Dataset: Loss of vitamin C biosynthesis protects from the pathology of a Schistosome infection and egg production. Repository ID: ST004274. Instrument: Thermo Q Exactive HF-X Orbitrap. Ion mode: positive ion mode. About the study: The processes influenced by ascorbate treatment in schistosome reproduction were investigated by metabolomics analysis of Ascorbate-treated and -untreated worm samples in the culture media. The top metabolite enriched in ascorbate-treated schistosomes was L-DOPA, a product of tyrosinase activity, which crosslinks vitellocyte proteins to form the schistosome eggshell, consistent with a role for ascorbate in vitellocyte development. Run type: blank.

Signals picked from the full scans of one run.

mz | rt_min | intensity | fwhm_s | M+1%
368.093 | 2.72 | 4.6e5 | 7 | 49
190.143 | 2.72 | 4.6e5 | 7 | -
410.470 | 2.72 | 4.5e5 | 6 | -
181.097 | 2.72 | 4.5e5 | 6 | -
510.390 | 2.72 | 4.5e5 | 6 | -
371.326 | 2.72 | 4.1e5 | 5 | -
245.135 | 2.72 | 4.1e5 | 8 | -
542.322 | 2.72 | 4.0e5 | 6 | -
211.107 | 2.72 | 4.0e5 | 8 | -
536.369 | 2.72 | 3.9e5 | 5 | -
506.359 | 2.72 | 3.3e5 | 6 | -
382.439 | 2.72 | 3.2e5 | 6 | -
346.330 | 2.72 | 3.2e5 | 34 | -
279.091 | 2.72 | 3.0e5 | 7 | -
115.086 | 2.72 | 3.0e5 | 6 | -
148.096 | 2.72 | 2.9e5 | 7 | -
733.441 | 2.72 | 2.7e5 | 5 | -
225.399 | 2.72 | 2.7e5 | 7 | -
367.367 | 2.72 | 2.6e5 | 7 | -
198.185 | 2.72 | 2.6e5 | 5 | -
131.117 | 2.72 | 2.6e5 | 6 | -
735.457 | 2.72 | 2.5e5 | 7 | 41
243.287 | 2.72 | 2.5e5 | 9 | -
89.071 | 2.72 | 2.4e5 | 6 | -
370.367 | 2.72 | 2.4e5 | 9 | -
179.125 | 2.72 | 2.3e5 | 6 | -
538.385 | 2.72 | 2.3e5 | 6 | -
146.059 | 2.72 | 2.2e5 | 5 | -
336.133 | 2.72 | 2.2e5 | 8 | -
146.081 | 2.72 | 2.0e5 | 14 | -
80.049 | 2.72 | 2.0e5 | 8 | -
206.138 | 2.72 | 1.9e5 | 5 | -
215.139 | 2.72 | 1.7e5 | 23 | -
300.470 | 2.72 | 1.6e5 | 9 | -
118.064 | 2.72 | 1.4e5 | 13 | -
328.211 | 2.72 | 1.4e5 | 11 | -
378.372 | 2.72 | 1.2e5 | 10 | -
213.094 | 2.72 | 1.2e5 | 15 | -
284.221 | 2.72 | 1.1e5 | 10 | -
98.984 | 2.72 | 1.1e5 | 8 | -
414.320 | 2.72 | 1.1e5 | 49 | -
201.123 | 2.72 | 1.0e5 | 13 | -
77.867 | 2.72 | 1.0e5 | 15 | -
270.315 | 2.72 | 9.5e4 | 14 | -
87.044 | 2.72 | 8.6e4 | 21 | -
179.063 | 2.72 | 7.5e4 | 26 | -
77.879 | 2.72 | 7.3e4 | 14 | -
77.811 | 2.72 | 7.2e4 | 33 | -
328.138 | 2.74 | 1.0e6 | 7 | 22
242.149 | 2.74 | 6.9e5 | 5 | -
518.321 | 2.74 | 6.8e5 | 6 | 27
482.322 | 2.74 | 6.2e5 | 6 | 29
247.166 | 2.74 | 5.8e5 | 14 | -
357.087 | 2.74 | 4.3e5 | 8 | 32
560.333 | 2.74 | 4.0e5 | 5 | -
309.126 | 2.74 | 3.6e5 | 5 | -
130.086 | 2.74 | 3.4e5 | 6 | -
84.064 | 2.74 | 3.1e5 | 6 | -
707.426 | 2.74 | 3.0e5 | 5 | -
536.333 | 2.74 | 3.0e5 | 5 | -
111.055 | 2.74 | 2.8e5 | 15 | -
188.128 | 2.74 | 2.4e5 | 7 | -
231.170 | 2.74 | 2.2e5 | 11 | -
303.154 | 2.74 | 2.0e5 | 6 | -
208.169 | 2.74 | 1.8e5 | 31 | -
204.123 | 2.74 | 1.7e5 | 11 | -
538.348 | 2.74 | 1.6e5 | 6 | -
96.044 | 2.74 | 1.6e5 | 6 | -
73.076 | 2.74 | 1.5e5 | 5 | -
159.112 | 2.74 | 1.1e5 | 25 | -
168.068 | 2.74 | 1.1e5 | 14 | -
172.116 | 2.74 | 9.8e4 | 23 | -
112.075 | 2.74 | 9.3e4 | 13 | -
98.096 | 2.74 | 6.8e4 | 10 | -
231.124 | 2.74 | 5.4e4 | 6 | -
228.133 | 2.76 | 3.7e5 | 7 | -
126.055 | 2.76 | 2.0e5 | 6 | -
89.079 | 2.76 | 1.6e5 | 13 | -
116.070 | 2.76 | 1.5e5 | 47 | -
266.172 | 2.76 | 1.3e5 | 5 | -
197.128 | 2.76 | 1.1e5 | 8 | -
158.081 | 2.76 | 7.0e4 | 25 | -
122.081 | 2.78 | 1.2e6 | 39 | -
192.123 | 2.78 | 5.8e5 | 9 | -
259.128 | 2.78 | 4.9e5 | 10 | -
94.065 | 2.78 | 3.8e5 | 7 | -
81.988 | 2.78 | 3.4e5 | 8 | -
72.081 | 2.78 | 2.9e5 | 9 | -
305.123 | 2.78 | 2.4e5 | 45 | -
220.117 | 2.78 | 2.3e5 | 13 | -
205.118 | 2.78 | 2.3e5 | 24 | -
210.073 | 2.78 | 2.2e5 | 9 | -
502.372 | 2.78 | 1.8e5 | 35 | -
229.154 | 2.78 | 1.8e5 | 9 | -
128.070 | 2.78 | 1.8e5 | 9 | -
260.160 | 2.78 | 1.7e5 | 10 | -
203.183 | 2.78 | 1.5e5 | 11 | -
590.424 | 2.78 | 1.4e5 | 39 | -
213.123 | 2.78 | 1.3e5 | 13 | -
350.084 | 2.78 | 1.3e5 | 8 | -
212.152 | 2.78 | 1.1e5 | 11 | -
135.120 | 2.78 | 1.0e5 | 8 | -
211.078 | 2.78 | 1.0e5 | 6 | -
634.449 | 2.78 | 9.4e4 | 6 | -
262.118 | 2.78 | 9.0e4 | 11 | -
666.432 | 2.78 | 7.3e4 | 13 | -
108.080 | 2.78 | 6.4e4 | 9 | -
127.050 | 2.78 | 5.7e4 | 17 | -
96.063 | 2.78 | 5.7e4 | 8 | -
104.070 | 2.80 | 8.7e5 | 13 | -
171.112 | 2.80 | 7.8e5 | 14 | -
353.115 | 2.80 | 7.6e5 | 14 | -
214.090 | 2.80 | 6.1e5 | 40 | -
189.123 | 2.80 | 4.8e5 | 32 | -
265.139 | 2.80 | 4.6e5 | 41 | -
112.087 | 2.80 | 4.5e5 | 39 | -
444.189 | 2.80 | 4.0e5 | 13 | -
198.087 | 2.80 | 2.0e5 | 15 | -
246.144 | 2.80 | 1.7e5 | 13 | -
446.205 | 2.80 | 1.1e5 | 9 | -
112.895 | 2.80 | 1.1e5 | 6 | -
212.037 | 2.80 | 9.4e4 | 5 | -
138.066 | 2.80 | 8.0e4 | 19 | -
240.108 | 2.80 | 7.4e4 | 6 | -
99.091 | 2.80 | 7.1e4 | 64 | -
217.108 | 2.80 | 7.0e4 | 9 | -
234.076 | 2.82 | 8.8e5 | 46 | -
156.042 | 2.82 | 8.0e5 | 13 | -
257.100 | 2.82 | 4.4e5 | 11 | 13
136.940 | 2.82 | 2.7e5 | 7 | -
113.071 | 2.82 | 1.8e5 | 30 | -
80.948 | 2.82 | 1.7e5 | 6 | -
441.132 | 2.82 | 1.1e5 | 7 | -
131.162 | 2.82 | 1.0e5 | 7 | -
338.066 | 2.82 | 9.9e4 | 11 | -
156.933 | 2.82 | 8.2e4 | 7 | -
227.104 | 2.82 | 8.1e4 | 16 | -
139.914 | 2.82 | 7.7e4 | 7 | -
220.137 | 2.82 | 6.8e4 | 22 | -
144.950 | 2.82 | 6.6e4 | 10 | -
235.052 | 2.83 | 3.2e5 | 8 | -
186.123 | 2.83 | 8.2e4 | 38 | -
165.078 | 2.83 | 7.4e4 | 31 | -
72.044 | 2.83 | 5.4e4 | 18 | -
235.112 | 2.85 | 3.8e5 | 11 | -
110.071 | 2.85 | 2.7e5 | 16 | -
235.128 | 2.85 | 2.3e5 | 7 | -
210.022 | 2.85 | 2.0e5 | 33 | -
96.922 | 2.85 | 1.9e5 | 9 | -
143.081 | 2.85 | 9.8e4 | 10 | -
445.193 | 2.85 | 9.3e4 | 13 | -
228.232 | 2.85 | 7.4e4 | 10 | -
373.097 | 2.85 | 6.8e4 | 8 | -
212.075 | 2.87 | 9.4e5 | 40 | -
219.133 | 2.87 | 4.2e5 | 22 | -
235.187 | 2.87 | 2.7e5 | 7 | -
226.118 | 2.87 | 2.4e5 | 15 | -
209.092 | 2.87 | 2.4e5 | 14 | -
233.149 | 2.87 | 2.2e5 | 21 | -
207.123 | 2.87 | 1.6e5 | 9 | -
273.087 | 2.87 | 1.4e5 | 10 | -
87.091 | 2.87 | 1.4e5 | 15 | -
170.081 | 2.87 | 1.0e5 | 19 | -
273.074 | 2.87 | 9.4e4 | 11 | -
235.095 | 2.87 | 8.0e4 | 7 | -
129.065 | 2.87 | 6.0e4 | 6 | -
189.113 | 2.87 | 5.9e4 | 9 | -
200.091 | 2.87 | 5.8e4 | 8 | -
237.196 | 2.87 | 5.8e4 | 6 | -
322.077 | 2.87 | 5.2e4 | 13 | -
74.060 | 2.89 | 1.3e6 | 55 | -
277.139 | 2.89 | 5.5e5 | 21 | 15
119.089 | 2.89 | 2.7e5 | 16 | -
268.132 | 2.89 | 2.0e5 | 13 | -
106.086 | 2.89 | 1.9e5 | 15 | -
76.039 | 2.89 | 1.7e5 | 15 | -
203.139 | 2.89 | 1.3e5 | 16 | -
313.027 | 2.89 | 9.4e4 | 5 | -
70.065 | 2.89 | 8.9e4 | 33 | -
234.057 | 2.89 | 8.8e4 | 21 | -
385.152 | 2.89 | 7.3e4 | 22 | -
457.106 | 2.89 | 5.4e4 | 26 | -
210.068 | 2.89 | 4.8e4 | 11 | -
150.112 | 2.91 | 1.7e5 | 22 | -
250.032 | 2.91 | 9.6e4 | 11 | -
194.084 | 2.93 | 1.1e5 | 16 | -
175.107 | 2.93 | 1.1e5 | 9 | -
213.159 | 2.93 | 1.1e5 | 13 | -
89.107 | 2.93 | 5.7e4 | 31 | -
114.055 | 2.93 | 5.4e4 | 21 | -
114.073 | 2.95 | 1.2e5 | 11 | -
186.995 | 2.95 | 4.9e4 | 14 | -
95.060 | 2.97 | 1.0e6 | 46 | -
252.048 | 2.97 | 5.5e4 | 7 | -
447.115 | 2.97 | 5.3e4 | 10 | -
168.065 | 2.99 | 5.5e5 | 22 | 8
150.055 | 2.99 | 2.4e5 | 23 | -
132.065 | 2.99 | 1.4e5 | 28 | -
266.142 | 2.99 | 5.5e4 | 11 | -
162.112 | 3.01 | 1.4e5 | 18 | -
212.089 | 3.01 | 1.4e5 | 14 | -
212.102 | 3.01 | 1.1e5 | 7 | -
210.072 | 3.03 | 1.5e5 | 7 | -
285.990 | 3.03 | 6.7e4 | 10 | -
170.096 | 3.03 | 6.6e4 | 13 | -
78.956 | 3.05 | 1.4e5 | 29 | -
109.101 | 3.05 | 5.0e4 | 14 | -
634.451 | 3.05 | 4.8e4 | 16 | -
102.055 | 3.06 | 6.4e4 | 18 | -
423.181 | 3.08 | 2.3e5 | 40 | -
158.153 | 3.08 | 1.5e5 | 19 | -
731.603 | 3.08 | 5.7e4 | 17 | -
772.271 | 3.08 | 5.5e4 | 26 | -
214.252 | 3.10 | 4.5e5 | 18 | 17
210.089 | 3.10 | 9.2e4 | 22 | -
227.105 | 3.10 | 7.1e4 | 28 | -
131.162 | 3.10 | 7.1e4 | 17 | -
206.024 | 3.10 | 6.9e4 | 29 | -
235.080 | 3.10 | 6.1e4 | 14 | -
144.985 | 3.10 | 5.4e4 | 10 | -
108.080 | 3.10 | 4.8e4 | 14 | -
120.966 | 3.12 | 1.9e5 | 16 | -
209.013 | 3.12 | 8.1e4 | 21 | -
231.143 | 3.12 | 7.9e4 | 21 | -
136.086 | 3.12 | 6.6e4 | 11 | -
373.097 | 3.12 | 4.9e4 | 13 | -
225.401 | 3.14 | 1.2e5 | 17 | -
369.121 | 3.14 | 6.5e4 | 11 | -
138.066 | 3.14 | 6.2e4 | 22 | -
235.129 | 3.14 | 6.2e4 | 8 | -
210.087 | 3.16 | 1.6e5 | 26 | -
227.175 | 3.16 | 9.6e4 | 30 | -
146.018 | 3.16 | 8.4e4 | 19 | -
276.133 | 3.18 | 2.6e5 | 17 | -
188.091 | 3.18 | 1.6e5 | 28 | -
162.076 | 3.18 | 1.4e5 | 21 | -
354.119 | 3.18 | 1.1e5 | 30 | -
313.026 | 3.18 | 8.9e4 | 10 | -
328.211 | 3.18 | 8.1e4 | 18 | -
266.142 | 3.18 | 6.5e4 | 13 | -
168.068 | 3.18 | 5.4e4 | 15 | -
239.105 | 3.20 | 9.1e5 | 41 | 8
99.055 | 3.20 | 7.4e5 | 81 | -
195.076 | 3.20 | 7.0e5 | 14 | 12
206.102 | 3.20 | 3.8e5 | 24 | -
419.150 | 3.20 | 3.3e5 | 29 | -
312.361 | 3.20 | 1.7e5 | 28 | -
285.134 | 3.20 | 1.3e5 | 29 | -
310.200 | 3.20 | 1.2e5 | 15 | -
289.138 | 3.20 | 9.0e4 | 15 | -
199.001 | 3.20 | 8.9e4 | 9 | -
229.118 | 3.20 | 8.3e4 | 14 | -
131.081 | 3.20 | 8.0e4 | 33 | -
590.423 | 3.20 | 8.0e4 | 33 | -
753.080 | 3.20 | 5.6e4 | 9 | -
105.954 | 3.20 | 4.9e4 | 19 | -
370.367 | 3.20 | 4.8e4 | 17 | -
250.050 | 3.22 | 7.2e5 | 48 | -
190.107 | 3.22 | 5.1e5 | 25 | -
415.000 | 3.22 | 2.6e5 | 17 | 23
245.135 | 3.22 | 2.2e5 | 17 | -
231.170 | 3.22 | 1.8e5 | 18 | -
367.367 | 3.22 | 1.7e5 | 19 | -
273.087 | 3.22 | 1.7e5 | 21 | -
421.165 | 3.22 | 1.5e5 | 32 | -
318.291 | 3.22 | 1.4e5 | 7 | -
430.973 | 3.22 | 1.4e5 | 8 | -
190.050 | 3.22 | 1.1e5 | 9 | -
120.080 | 3.22 | 1.1e5 | 19 | -
207.124 | 3.22 | 1.0e5 | 11 | -
212.137 | 3.22 | 9.1e4 | 11 | -
209.153 | 3.22 | 8.8e4 | 13 | -
300.471 | 3.22 | 8.3e4 | 28 | -
393.018 | 3.22 | 8.0e4 | 13 | -
140.107 | 3.22 | 7.7e4 | 32 | -
137.070 | 3.22 | 7.0e4 | 17 | -
213.078 | 3.22 | 6.7e4 | 32 | -
229.140 | 3.22 | 5.8e4 | 24 | -
624.070 | 3.22 | 5.6e4 | 21 | -
110.060 | 3.22 | 5.3e4 | 32 | -
277.061 | 3.22 | 5.1e4 | 33 | -
134.117 | 3.24 | 1.3e6 | 42 | -
125.071 | 3.24 | 6.5e5 | 23 | -
125.090 | 3.24 | 1.8e5 | 17 | -
144.065 | 3.24 | 1.8e5 | 17 | -
263.095 | 3.24 | 1.7e5 | 10 | -
225.402 | 3.24 | 1.6e5 | 20 | -
246.206 | 3.24 | 1.5e5 | 17 | -
259.107 | 3.24 | 9.3e4 | 17 | -
106.045 | 3.24 | 9.3e4 | 7 | -
254.159 | 3.24 | 8.7e4 | 25 | -
313.175 | 3.24 | 8.2e4 | 6 | -
269.106 | 3.24 | 7.9e4 | 18 | -
346.309 | 3.24 | 7.8e4 | 18 | -
273.188 | 3.24 | 7.5e4 | 22 | -
207.087 | 3.24 | 6.2e4 | 13 | -
138.091 | 3.24 | 5.6e4 | 8 | -
116.053 | 3.24 | 5.2e4 | 22 | -
354.078 | 3.26 | 3.6e5 | 22 | -
663.451 | 3.26 | 1.8e5 | 23 | 54
441.131 | 3.26 | 1.3e5 | 14 | -
214.098 | 3.26 | 1.1e5 | 16 | -
168.068 | 3.26 | 8.0e4 | 7 | -
443.147 | 3.26 | 6.4e4 | 30 | -
79.990 | 3.26 | 6.1e4 | 10 | -
318.165 | 3.26 | 5.8e4 | 8 | -
791.036 | 3.26 | 5.3e4 | 9 | -
343.153 | 3.26 | 5.2e4 | 22 | -
430.242 | 3.26 | 5.2e4 | 9 | -
210.082 | 3.27 | 4.9e5 | 10 | -
210.085 | 3.27 | 3.7e5 | 26 | -
212.097 | 3.27 | 2.2e5 | 3 | -
399.026 | 3.27 | 1.5e5 | 22 | -
170.117 | 3.27 | 8.9e4 | 22 | -
210.139 | 3.27 | 8.8e4 | 20 | -
135.084 | 3.27 | 8.3e4 | 19 | -
212.038 | 3.27 | 8.0e4 | 18 | -
210.071 | 3.27 | 7.6e4 | 14 | -
339.336 | 3.27 | 6.4e4 | 15 | -
141.065 | 3.27 | 6.2e4 | 37 | -
210.136 | 3.29 | 1.9e5 | 13 | -
439.289 | 3.29 | 1.8e5 | 21 | -
210.024 | 3.29 | 1.2e5 | 16 | -
212.153 | 3.29 | 1.1e5 | 20 | -
211.078 | 3.29 | 1.1e5 | 11 | -
209.103 | 3.29 | 9.9e4 | 40 | -
295.102 | 3.29 | 9.9e4 | 9 | -
194.102 | 3.29 | 9.8e4 | 9 | -
192.138 | 3.29 | 9.3e4 | 25 | -
270.315 | 3.29 | 9.1e4 | 28 | -
383.216 | 3.29 | 8.9e4 | 15 | -
118.065 | 3.29 | 8.6e4 | 11 | -
95.085 | 3.29 | 7.4e4 | 21 | -
246.116 | 3.29 | 6.9e4 | 17 | -
252.048 | 3.29 | 6.9e4 | 21 | -
118.089 | 3.29 | 6.6e4 | 16 | -
130.122 | 3.31 | 8.2e4 | 22 | -
355.081 | 3.31 | 6.9e4 | 16 | -
102.055 | 3.31 | 6.4e4 | 10 | -
108.080 | 3.31 | 5.3e4 | 22 | -
221.169 | 3.33 | 1.0e5 | 7 | -
245.113 | 3.35 | 6.2e5 | 31 | -
226.179 | 3.35 | 2.1e5 | 30 | -
202.969 | 3.37 | 1.1e5 | 8 | -
237.134 | 3.37 | 9.8e4 | 21 | -
393.310 | 3.37 | 9.4e4 | 9 | -
183.061 | 3.37 | 4.9e4 | 10 | -
523.301 | 3.37 | 4.9e4 | 13 | -
228.232 | 3.39 | 7.9e4 | 38 | -
104.992 | 3.41 | 6.5e5 | 14 | -
298.309 | 3.41 | 4.0e5 | 21 | 22
212.102 | 3.41 | 3.1e5 | 6 | -
167.154 | 3.41 | 1.8e5 | 7 | -
164.091 | 3.41 | 1.7e5 | 26 | -
146.117 | 3.41 | 1.1e5 | 7 | -
261.109 | 3.41 | 9.4e4 | 7 | -
127.086 | 3.41 | 7.5e4 | 29 | -
101.107 | 3.41 | 7.3e4 | 3 | -
193.001 | 3.41 | 7.0e4 | 54 | -
186.995 | 3.41 | 6.4e4 | 14 | -
133.105 | 3.41 | 6.4e4 | 30 | -
157.133 | 3.41 | 6.3e4 | 16 | -
98.060 | 3.41 | 5.2e4 | 13 | -
438.377 | 3.41 | 5.1e4 | 17 | -
247.166 | 3.43 | 1.4e6 | 24 | 8
140.068 | 3.43 | 6.2e5 | 5 | -
305.302 | 3.43 | 3.2e5 | 27 | -
78.956 | 3.43 | 1.3e5 | 28 | -
136.940 | 3.43 | 1.2e5 | 6 | -
302.195 | 3.43 | 1.1e5 | 19 | -
207.017 | 3.43 | 1.0e5 | 51 | -
256.299 | 3.43 | 7.7e4 | 27 | -
318.293 | 3.43 | 5.9e4 | 8 | -
452.320 | 3.43 | 5.7e4 | 8 | -
268.998 | 3.43 | 5.7e4 | 9 | -
146.081 | 3.45 | 1.2e5 | 20 | -
261.087 | 3.45 | 6.4e4 | 23 | -
87.044 | 3.47 | 5.3e4 | 27 | -
165.078 | 3.52 | 5.0e4 | 10 | -
253.190 | 3.54 | 7.9e4 | 16 | -
373.097 | 3.54 | 6.6e4 | 7 | -
138.054 | 3.62 | 1.1e5 | 29 | -
170.096 | 3.62 | 6.2e4 | 20 | -
322.077 | 3.62 | 5.7e4 | 32 | -
355.068 | 3.66 | 5.3e4 | 15 | -
553.332 | 3.66 | 4.8e4 | 20 | -
81.070 | 3.70 | 5.1e4 | 27 | -
246.186 | 3.72 | 8.0e4 | 12 | -
97.076 | 3.78 | 1.9e5 | 13 | -
243.133 | 3.78 | 7.0e4 | 15 | -
108.057 | 3.78 | 5.0e4 | 8 | -
206.066 | 3.78 | 4.8e4 | 44 | -
101.071 | 3.86 | 2.4e5 | 9 | -
197.000 | 3.86 | 5.3e4 | 26 | -
239.175 | 3.88 | 3.0e5 | 8 | -
165.113 | 3.88 | 1.5e5 | 9 | -
74.060 | 3.89 | 6.2e5 | 8 | -
161.128 | 3.91 | 1.2e6 | 5 | -
100.112 | 3.91 | 2.9e5 | 7 | -
87.091 | 3.91 | 2.7e5 | 5 | -
